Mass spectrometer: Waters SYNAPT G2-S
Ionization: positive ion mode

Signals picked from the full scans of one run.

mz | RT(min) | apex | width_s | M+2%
820.613 | 8.92 | 4.0e2 | 15 | -
311.255 | 8.94 | 6.8e3 | 6 | -
327.229 | 8.94 | 1.2e3 | 8 | -
724.518 | 8.94 | 1.2e3 | 6 | -
878.638 | 8.94 | 9.6e2 | 6 | -
133.064 | 8.94 | 9.3e2 | 7 | -
439.822 | 8.94 | 8.3e2 | 5 | -
335.170 | 8.94 | 4.3e2 | 6 | -
371.126 | 8.94 | 4.1e2 | 12 | -
834.615 | 8.95 | 2.0e3 | 4 | -
510.391 | 8.95 | 1.0e3 | 4 | -
584.486 | 8.95 | 6.1e2 | 4 | -
746.561 | 8.97 | 4.4e3 | 3 | 5
790.588 | 8.97 | 2.3e3 | 3 | -
636.467 | 8.97 | 9.0e2 | 6 | -
553.371 | 8.97 | 5.1e2 | 4 | -
301.074 | 8.97 | 4.5e2 | 17 | -
307.262 | 8.97 | 4.2e2 | 7 | -
702.535 | 8.99 | 5.9e3 | 4 | 16
680.491 | 8.99 | 1.0e3 | 8 | -
882.687 | 8.99 | 5.6e2 | 10 | -
540.407 | 8.99 | 4.3e2 | 9 | -
658.508 | 9.01 | 6.4e3 | 4 | -
427.245 | 9.01 | 1.2e3 | 8 | -
645.454 | 9.01 | 5.4e2 | 6 | -
425.411 | 9.01 | 5.0e2 | 7 | -
570.456 | 9.02 | 7.3e3 | 3 | -
614.482 | 9.02 | 7.3e3 | 3 | -
256.263 | 9.02 | 4.2e3 | 4 | -
397.378 | 9.02 | 2.3e3 | 5 | -
626.658 | 9.02 | 1.9e3 | 18 | -
638.387 | 9.02 | 7.2e2 | 8 | -
646.448 | 9.02 | 4.6e2 | 8 | -
831.554 | 9.02 | 3.8e2 | 15 | -
509.405 | 9.04 | 1.1e3 | 6 | -
510.401 | 9.04 | 6.6e2 | 8 | -
399.177 | 9.04 | 5.8e2 | 7 | -
776.543 | 9.04 | 5.3e2 | 12 | -
820.559 | 9.04 | 4.4e2 | 11 | -
435.198 | 9.04 | 3.9e2 | 26 | -
438.378 | 9.06 | 4.9e3 | 4 | -
311.255 | 9.06 | 3.7e3 | 4 | -
917.391 | 9.06 | 3.4e3 | 3 | -
337.234 | 9.06 | 2.9e3 | 4 | -
340.394 | 9.06 | 2.4e3 | 4 | -
465.378 | 9.06 | 2.4e3 | 4 | -
355.282 | 9.06 | 2.3e3 | 5 | -
333.299 | 9.06 | 1.7e3 | 3 | -
151.097 | 9.06 | 1.5e3 | 10 | -
371.255 | 9.06 | 1.3e3 | 4 | -
443.333 | 9.06 | 1.1e3 | 4 | -
415.281 | 9.06 | 8.7e2 | 5 | -
415.152 | 9.06 | 7.7e2 | 7 | -
952.739 | 9.06 | 4.8e2 | 10 | -
460.190 | 9.06 | 4.3e2 | 15 | -
194.118 | 9.06 | 3.8e2 | 23 | -
437.287 | 9.07 | 7.2e2 | 4 | -
788.608 | 9.09 | 1.8e3 | 4 | -
627.661 | 9.09 | 1.0e3 | 17 | -
282.279 | 9.09 | 7.9e2 | 7 | -
457.269 | 9.09 | 4.4e2 | 15 | -
337.105 | 9.09 | 4.3e2 | 9 | -
395.169 | 9.09 | 4.3e2 | 25 | -
820.604 | 9.09 | 4.1e2 | 11 | -
864.672 | 9.11 | 1.6e3 | 7 | -
429.261 | 9.11 | 9.7e2 | 8 | -
459.177 | 9.11 | 7.5e2 | 7 | -
732.548 | 9.11 | 7.4e2 | 6 | -
733.510 | 9.11 | 5.7e2 | 26 | -
795.606 | 9.11 | 4.2e2 | 9 | -
297.242 | 9.11 | 4.0e2 | 11 | -
870.642 | 9.11 | 3.8e2 | 6 | -
814.571 | 9.13 | 1.6e3 | 6 | -
319.284 | 9.13 | 1.3e3 | 10 | -
401.266 | 9.13 | 7.9e2 | 11 | -
373.121 | 9.13 | 7.6e2 | 9 | -
443.205 | 9.13 | 7.0e2 | 6 | -
341.266 | 9.13 | 6.4e2 | 9 | -
325.213 | 9.13 | 5.8e2 | 5 | -
357.147 | 9.13 | 5.3e2 | 10 | -
357.240 | 9.13 | 4.7e2 | 13 | -
563.199 | 9.13 | 4.5e2 | 9 | -
644.491 | 9.14 | 1.4e3 | 5 | -
838.658 | 9.14 | 1.1e3 | 18 | -
952.728 | 9.14 | 8.5e2 | 20 | -
688.519 | 9.14 | 8.4e2 | 8 | -
457.292 | 9.14 | 5.8e2 | 17 | -
466.373 | 9.14 | 5.5e2 | 13 | -
487.231 | 9.14 | 4.7e2 | 7 | -
550.414 | 9.14 | 4.6e2 | 9 | -
882.683 | 9.14 | 4.5e2 | 10 | -
363.310 | 9.17 | 2.6e3 | 9 | -
600.467 | 9.17 | 1.8e3 | 8 | -
357.210 | 9.17 | 1.5e3 | 10 | -
499.368 | 9.17 | 1.1e3 | 7 | -
451.362 | 9.17 | 9.9e2 | 9 | -
909.706 | 9.17 | 8.6e2 | 18 | -
395.206 | 9.17 | 7.8e2 | 19 | -
607.457 | 9.17 | 6.1e2 | 7 | -
516.426 | 9.17 | 5.0e2 | 11 | -
795.633 | 9.17 | 4.6e2 | 17 | -
385.292 | 9.17 | 4.5e2 | 9 | -
517.372 | 9.17 | 4.4e2 | 5 | -
533.342 | 9.17 | 4.2e2 | 8 | -
388.395 | 9.17 | 4.2e2 | 18 | -
607.229 | 9.17 | 4.1e2 | 7 | -
463.296 | 9.17 | 3.9e2 | 12 | -
512.415 | 9.19 | 3.9e3 | 7 | -
325.271 | 9.19 | 3.0e3 | 5 | -
556.441 | 9.19 | 3.0e3 | 7 | -
468.388 | 9.19 | 2.2e3 | 9 | -
407.336 | 9.19 | 1.5e3 | 9 | -
424.362 | 9.19 | 1.5e3 | 8 | -
547.230 | 9.19 | 1.5e3 | 8 | -
591.257 | 9.19 | 1.1e3 | 7 | -
503.204 | 9.19 | 1.1e3 | 8 | -
489.317 | 9.19 | 9.1e2 | 6 | -
531.258 | 9.19 | 8.9e2 | 7 | -
445.292 | 9.19 | 8.2e2 | 7 | -
644.496 | 9.19 | 7.1e2 | 7 | -
575.282 | 9.19 | 7.1e2 | 7 | -
838.668 | 9.19 | 6.6e2 | 7 | -
429.318 | 9.19 | 6.0e2 | 11 | -
619.307 | 9.19 | 5.2e2 | 4 | -
635.281 | 9.19 | 5.2e2 | 8 | -
341.244 | 9.19 | 5.2e2 | 4 | -
704.548 | 9.19 | 4.9e2 | 10 | -
577.370 | 9.19 | 4.0e2 | 11 | -
832.597 | 9.21 | 9.5e2 | 7 | -
371.104 | 9.21 | 8.0e2 | 9 | -
380.337 | 9.21 | 6.0e2 | 7 | -
575.103 | 9.21 | 5.6e2 | 21 | -
533.348 | 9.21 | 4.8e2 | 6 | -
642.474 | 9.21 | 3.9e2 | 15 | -
236.167 | 9.21 | 3.9e2 | 22 | -
355.071 | 9.21 | 3.9e2 | 8 | -
804.604 | 9.22 | 3.5e3 | 4 | -
788.569 | 9.22 | 1.7e3 | 5 | -
908.703 | 9.22 | 1.4e3 | 25 | -
458.471 | 9.22 | 1.2e3 | 3 | -
489.208 | 9.22 | 8.6e2 | 32 | -
473.344 | 9.22 | 7.2e2 | 8 | -
424.281 | 9.22 | 7.2e2 | 6 | -
591.217 | 9.22 | 7.1e2 | 31 | -
445.221 | 9.22 | 4.6e2 | 5 | -
512.377 | 9.22 | 4.6e2 | 41 | -
481.312 | 9.22 | 4.0e2 | 10 | -
760.577 | 9.24 | 5.2e3 | 5 | 12
744.546 | 9.24 | 2.2e3 | 7 | -
381.275 | 9.24 | 1.1e3 | 4 | -
355.131 | 9.24 | 8.1e2 | 9 | -
339.157 | 9.24 | 7.4e2 | 10 | -
467.204 | 9.24 | 7.1e2 | 8 | -
397.250 | 9.24 | 6.8e2 | 8 | -
350.255 | 9.24 | 6.7e2 | 18 | -
441.322 | 9.24 | 6.7e2 | 12 | -
721.445 | 9.24 | 6.4e2 | 6 | -
790.582 | 9.24 | 6.4e2 | 7 | -
577.334 | 9.24 | 5.6e2 | 67 | -
510.400 | 9.24 | 4.1e2 | 5 | -
461.196 | 9.24 | 4.1e2 | 5 | -
716.550 | 9.26 | 5.4e3 | 3 | 15
656.493 | 9.26 | 3.1e3 | 6 | -
700.519 | 9.26 | 3.0e3 | 7 | 20
864.676 | 9.26 | 2.2e3 | 20 | 17
846.650 | 9.26 | 1.4e3 | 4 | 32
483.177 | 9.26 | 9.4e2 | 6 | -
946.670 | 9.26 | 7.7e2 | 4 | -
507.389 | 9.26 | 7.6e2 | 4 | -
506.315 | 9.26 | 6.2e2 | 49 | -
835.518 | 9.26 | 5.4e2 | 8 | -
814.586 | 9.27 | 5.9e3 | 7 | 17
858.614 | 9.27 | 3.0e3 | 6 | 14
612.467 | 9.27 | 2.1e3 | 8 | -
902.640 | 9.27 | 1.7e3 | 5 | -
283.263 | 9.27 | 1.4e3 | 7 | -
568.440 | 9.27 | 1.1e3 | 6 | -
589.369 | 9.27 | 1.0e3 | 7 | -
573.397 | 9.27 | 9.8e2 | 5 | -
595.438 | 9.27 | 7.9e2 | 4 | -
633.399 | 9.27 | 7.5e2 | 7 | -
677.421 | 9.27 | 6.5e2 | 6 | -
909.696 | 9.27 | 5.9e2 | 7 | -
545.343 | 9.27 | 5.3e2 | 7 | -
575.243 | 9.27 | 4.1e2 | 17 | -
325.214 | 9.27 | 4.0e2 | 33 | -
770.563 | 9.29 | 6.9e3 | 8 | 10
551.416 | 9.29 | 1.3e3 | 5 | -
250.178 | 9.29 | 1.0e3 | 5 | -
791.492 | 9.29 | 9.0e2 | 8 | -
617.424 | 9.29 | 6.9e2 | 5 | -
753.535 | 9.29 | 6.5e2 | 5 | -
522.377 | 9.29 | 5.7e2 | 8 | -
266.172 | 9.29 | 5.2e2 | 7 | -
661.450 | 9.29 | 4.3e2 | 7 | -
1052.823 | 9.29 | 4.1e2 | 16 | -
524.419 | 9.29 | 4.0e2 | 7 | -
770.561 | 9.31 | 7.4e3 | 8 | 9
479.393 | 9.31 | 2.7e3 | 3 | -
326.379 | 9.31 | 5.5e2 | 15 | -
